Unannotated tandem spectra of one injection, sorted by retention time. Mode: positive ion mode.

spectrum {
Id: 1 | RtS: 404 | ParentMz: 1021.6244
m=184.0732 h=100
m=185.0762 h=5
m=520.3401 h=86
m=521.3439 h=25
m=522.3458 h=4
}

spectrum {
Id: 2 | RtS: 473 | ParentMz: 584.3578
m=129.0544 h=7
m=130.0627 h=5
m=184.0716 h=8
m=185.0787 h=8
m=241.1475 h=4
m=267.2708 h=5
m=270.3154 h=27
m=271.3195 h=7
m=341.3053 h=100
m=342.3103 h=24
m=343.3143 h=4
m=443.3408 h=24
m=444.3433 h=7
m=558.0194 h=5
}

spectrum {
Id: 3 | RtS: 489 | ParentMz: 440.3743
m=85.0294 h=44
m=89.0594 h=23
m=133.0859 h=66
m=184.0725 h=58
m=239.1546 h=17
m=279.2634 h=35
m=297.2784 h=31
m=381.2950 h=55
m=440.3733 h=100
}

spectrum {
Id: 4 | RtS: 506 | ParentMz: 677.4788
m=133.0875 h=2
m=184.0733 h=31
m=185.0744 h=1
m=285.1727 h=4
m=677.4816 h=100
}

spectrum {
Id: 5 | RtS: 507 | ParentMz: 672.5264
m=89.0615 h=40
m=133.0871 h=86
m=146.9822 h=13
m=177.1102 h=62
m=184.0738 h=100
m=459.2784 h=62
m=460.2876 h=26
m=670.4371 h=12
m=672.5309 h=16
}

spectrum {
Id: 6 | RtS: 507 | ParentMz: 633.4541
m=133.0833 h=1
m=184.0732 h=32
m=244.1532 h=2
m=493.3939 h=4
m=633.4550 h=100
}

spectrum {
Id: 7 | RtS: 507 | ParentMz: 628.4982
m=89.0598 h=42
m=133.0858 h=100
m=134.0878 h=14
m=177.1124 h=45
m=184.0751 h=43
m=221.1395 h=8
m=327.2004 h=8
m=371.2317 h=6
m=415.2534 h=45
m=416.2579 h=9
m=625.0343 h=22
m=628.5027 h=15
}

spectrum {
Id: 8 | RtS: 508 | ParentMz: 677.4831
m=184.0737 h=100
m=495.4116 h=6
m=533.3912 h=4
m=535.4017 h=5
m=677.4812 h=73
}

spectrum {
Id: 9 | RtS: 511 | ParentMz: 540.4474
m=89.0594 h=46
m=133.0858 h=100
m=177.1122 h=21
m=184.0721 h=42
m=221.1395 h=11
m=239.1479 h=11
m=283.1723 h=18
m=327.2007 h=61
m=328.2067 h=18
}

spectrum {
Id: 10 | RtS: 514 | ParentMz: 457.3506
m=85.0299 h=5
m=119.0861 h=1
m=137.0458 h=6
m=140.0676 h=2
m=144.1013 h=1
m=184.0725 h=13
m=395.3231 h=2
m=454.3915 h=6
m=455.3965 h=2
m=457.3515 h=100
}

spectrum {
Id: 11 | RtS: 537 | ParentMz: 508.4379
m=81.0721 h=3
m=85.0301 h=22
m=144.1001 h=10
m=184.0732 h=7
m=347.3305 h=4
m=508.4375 h=100
}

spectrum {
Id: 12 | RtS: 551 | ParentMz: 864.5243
m=184.0732 h=100
m=185.0758 h=7
m=341.3064 h=26
m=342.3120 h=4
m=395.3194 h=5
m=439.3418 h=11
m=440.3413 h=4
m=479.3700 h=7
m=491.3729 h=23
m=492.3721 h=7
m=505.3873 h=10
m=506.3924 h=3
m=563.3898 h=4
m=862.5685 h=3
}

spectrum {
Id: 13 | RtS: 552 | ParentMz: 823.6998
m=184.0732 h=100
m=185.0765 h=7
m=423.3450 h=82
m=424.3477 h=22
m=425.3555 h=4
m=650.4421 h=3
m=820.5997 h=4
}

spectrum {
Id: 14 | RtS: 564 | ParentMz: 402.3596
m=281.2503 h=6
m=283.2635 h=100
m=284.2675 h=25
m=311.2968 h=12
m=312.3015 h=5
m=402.3584 h=5
}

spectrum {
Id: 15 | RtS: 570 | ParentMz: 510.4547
m=85.0293 h=21
m=184.0710 h=8
m=353.2658 h=4
m=451.3790 h=6
m=452.3805 h=5
m=508.4247 h=5
m=508.4651 h=5
m=508.5846 h=8
m=510.4517 h=100
}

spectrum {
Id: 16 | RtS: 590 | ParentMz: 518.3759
m=104.1105 h=4
m=124.9993 h=5
m=184.0724 h=100
m=185.0760 h=8
m=417.2594 h=4
m=515.4193 h=3
}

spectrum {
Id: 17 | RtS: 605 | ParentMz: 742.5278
m=184.0729 h=100
m=185.0769 h=7
m=277.2168 h=7
m=335.2590 h=6
m=337.2732 h=8
m=338.2796 h=4
m=341.3076 h=4
m=351.2529 h=7
m=395.3172 h=4
m=599.5090 h=4
m=601.5148 h=27
m=602.5189 h=14
m=603.5264 h=4
m=683.4949 h=4
}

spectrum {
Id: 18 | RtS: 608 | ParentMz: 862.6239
m=184.0731 h=46
m=185.0774 h=5
m=236.2388 h=9
m=252.2677 h=11
m=264.2690 h=100
m=265.2708 h=26
m=282.2798 h=13
m=283.2780 h=5
m=502.5013 h=14
m=503.4988 h=5
m=520.5087 h=77
m=521.5116 h=33
m=844.6191 h=12
m=860.5986 h=6
}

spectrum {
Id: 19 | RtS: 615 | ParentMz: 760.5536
m=184.0735 h=100
m=185.0768 h=8
m=277.2147 h=5
m=307.3008 h=4
m=335.2581 h=13
m=336.2637 h=3
m=351.2541 h=5
m=601.5218 h=4
m=617.5135 h=18
m=618.5160 h=8
m=742.5720 h=5
m=757.5557 h=3
}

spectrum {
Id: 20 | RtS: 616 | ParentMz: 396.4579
m=184.0724 h=4
m=281.2473 h=4
m=311.2945 h=12
m=396.4568 h=100
}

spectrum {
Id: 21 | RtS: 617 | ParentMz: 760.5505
m=184.0731 h=100
m=185.0774 h=7
m=277.2165 h=8
m=307.2997 h=9
m=335.2587 h=43
m=336.2610 h=8
m=351.2523 h=8
m=374.1727 h=4
m=392.2914 h=9
m=585.5248 h=5
m=601.5204 h=4
m=617.5143 h=14
m=618.5165 h=6
m=756.9908 h=4
}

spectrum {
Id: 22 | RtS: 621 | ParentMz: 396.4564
m=144.1740 h=5
m=184.0748 h=6
m=309.2804 h=7
m=311.2938 h=10
m=396.4560 h=100
}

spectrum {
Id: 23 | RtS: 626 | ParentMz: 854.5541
m=122.0587 h=13
m=135.1190 h=14
m=158.0806 h=22
m=176.0917 h=19
m=184.0746 h=51
m=201.1659 h=15
m=279.2679 h=71
m=359.2570 h=14
m=557.4911 h=19
m=560.2745 h=23
m=581.4927 h=100
m=582.4932 h=37
m=583.4956 h=12
m=800.5159 h=17
}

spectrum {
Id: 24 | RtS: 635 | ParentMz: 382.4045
m=100.0767 h=4
m=158.1523 h=5
m=270.2802 h=6
m=310.3113 h=16
m=324.3285 h=4
m=328.3199 h=28
m=329.3247 h=4
m=382.4056 h=100
}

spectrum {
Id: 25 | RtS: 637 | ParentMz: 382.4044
m=144.1353 h=18
m=247.2429 h=5
m=382.4053 h=100
}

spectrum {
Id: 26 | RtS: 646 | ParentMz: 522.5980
m=124.9992 h=2
m=184.0735 h=20
m=185.0724 h=2
m=264.2639 h=2
m=522.5988 h=100
}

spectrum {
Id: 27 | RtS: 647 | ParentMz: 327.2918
m=99.0276 h=23
m=116.0531 h=68
m=116.9706 h=28
m=186.2216 h=81
m=210.8844 h=20
m=215.8852 h=20
m=228.8959 h=20
m=233.8977 h=60
m=235.8984 h=23
m=238.8789 h=44
m=261.8932 h=37
m=279.9068 h=22
m=325.2746 h=100
m=327.2909 h=38
}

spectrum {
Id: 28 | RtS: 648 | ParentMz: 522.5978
m=184.0736 h=14
m=270.3164 h=3
m=381.3047 h=2
m=522.5973 h=100
}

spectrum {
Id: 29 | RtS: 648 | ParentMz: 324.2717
m=116.9703 h=14
m=186.2218 h=20
m=210.8855 h=5
m=233.8972 h=24
m=238.8739 h=8
m=243.8867 h=5
m=251.9082 h=14
m=256.8861 h=7
m=261.8928 h=13
m=324.2713 h=100
}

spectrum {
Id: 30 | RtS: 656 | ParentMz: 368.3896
m=102.0938 h=5
m=283.2608 h=7
m=368.3896 h=100
}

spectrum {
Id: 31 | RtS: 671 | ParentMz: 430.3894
m=309.2785 h=43
m=310.2855 h=12
m=311.2343 h=4
m=311.2959 h=100
m=312.2974 h=33
m=430.3892 h=17
}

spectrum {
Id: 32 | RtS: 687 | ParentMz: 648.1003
m=264.2744 h=6
m=563.3856 h=5
m=586.5139 h=11
m=648.1017 h=100
}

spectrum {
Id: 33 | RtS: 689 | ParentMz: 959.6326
m=87.0442 h=7
m=157.1213 h=4
m=417.2482 h=4
m=475.3011 h=3
m=533.3195 h=3
m=591.3686 h=7
m=649.4106 h=5
m=707.4621 h=4
m=823.5457 h=3
m=881.5777 h=4
m=937.6479 h=3
m=957.1619 h=10
m=957.6641 h=5
m=959.6354 h=100
}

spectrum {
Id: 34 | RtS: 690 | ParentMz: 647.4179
m=365.2190 h=7
m=505.3355 h=6
m=586.5150 h=7
m=647.4216 h=100
}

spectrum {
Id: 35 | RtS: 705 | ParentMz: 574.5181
m=574.5170 h=100
}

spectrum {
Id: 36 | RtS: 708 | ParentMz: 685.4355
m=609.3968 h=1
m=685.4352 h=100
}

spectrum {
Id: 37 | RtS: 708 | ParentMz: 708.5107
m=439.1997 h=11
m=495.2657 h=65
m=496.2694 h=22
m=497.2721 h=4
m=551.3281 h=95
m=552.3306 h=34
m=553.3343 h=6
m=607.3907 h=100
m=608.3930 h=43
m=609.3950 h=9
m=663.4527 h=95
m=664.4562 h=46
m=665.4595 h=9
m=708.5098 h=5
}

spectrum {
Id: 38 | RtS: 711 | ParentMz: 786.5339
m=122.0720 h=5
m=123.0933 h=18
m=124.0866 h=100
m=125.0854 h=20
m=129.1019 h=6
m=495.2690 h=15
m=496.2661 h=5
m=551.3254 h=11
m=552.3246 h=8
m=607.3920 h=15
m=608.4012 h=7
m=663.4572 h=12
m=784.4841 h=7
}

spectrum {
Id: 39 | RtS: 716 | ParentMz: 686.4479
m=394.2408 h=3
m=417.2442 h=5
m=423.2567 h=4
m=452.2936 h=5
m=452.7853 h=4
m=481.3004 h=8
m=533.3343 h=4
m=671.4478 h=3
m=683.4313 h=5
m=686.4488 h=100
}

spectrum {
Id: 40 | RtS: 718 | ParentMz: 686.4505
m=423.2570 h=6
m=481.3066 h=6
m=615.4974 h=16
m=616.5039 h=12
m=670.7893 h=5
m=671.1238 h=5
m=683.4301 h=7
m=686.4481 h=100
}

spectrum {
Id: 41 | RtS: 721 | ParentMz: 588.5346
m=587.5485 h=4
m=588.4196 h=4
m=588.5345 h=100
}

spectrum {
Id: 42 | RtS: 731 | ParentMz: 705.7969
m=417.2392 h=8
m=475.2871 h=5
m=476.2943 h=6
m=481.3091 h=5
m=510.3255 h=6
m=539.3423 h=5
m=591.3746 h=6
m=641.5107 h=16
m=705.7986 h=100
}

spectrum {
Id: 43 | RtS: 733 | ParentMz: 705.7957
m=417.2404 h=7
m=423.2669 h=5
m=475.2845 h=9
m=481.3079 h=12
m=533.3273 h=5
m=539.3434 h=5
m=591.3688 h=6
m=641.5156 h=23
m=642.5093 h=5
m=649.4219 h=5
m=690.1270 h=19
m=690.4588 h=12
m=690.8033 h=17
m=705.7985 h=100
}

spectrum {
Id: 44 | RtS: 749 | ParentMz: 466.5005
m=242.2491 h=13
m=243.2497 h=4
m=270.2778 h=5
m=466.4977 h=100
}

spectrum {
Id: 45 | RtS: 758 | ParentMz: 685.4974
m=617.4110 h=5
m=617.5086 h=100
m=618.5176 h=53
m=619.5181 h=4
m=683.4333 h=4
}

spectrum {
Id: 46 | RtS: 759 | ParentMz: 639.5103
m=283.2656 h=17
m=296.2403 h=74
m=297.2420 h=11
m=298.2399 h=8
m=311.2951 h=7
m=312.2968 h=6
m=324.2709 h=7
m=399.2684 h=100
m=400.2707 h=14
m=401.2699 h=8
m=427.2968 h=6
m=637.5435 h=5
m=639.5124 h=5
}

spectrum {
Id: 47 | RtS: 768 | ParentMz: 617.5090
m=331.9557 h=13
m=393.9632 h=10
m=477.9814 h=16
m=540.0072 h=42
m=558.0143 h=13
m=617.5110 h=100
}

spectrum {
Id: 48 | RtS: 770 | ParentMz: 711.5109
m=90.9766 h=6
m=643.5269 h=100
m=644.5317 h=56
m=645.5314 h=12
}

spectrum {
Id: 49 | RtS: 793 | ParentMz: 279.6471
m=86.0976 h=24
m=104.1065 h=18
m=124.9999 h=49
m=136.9305 h=16
m=154.9405 h=24
m=162.9450 h=18
m=166.0588 h=11
m=172.9536 h=21
m=180.9549 h=12
m=181.0232 h=19
m=184.0735 h=100
m=190.9619 h=14
m=198.9688 h=13
m=240.1002 h=25
}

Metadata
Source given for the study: food metagenome
Instrument: maXis
Material: ground bison
Project: GFOP - subsets - Qemistree
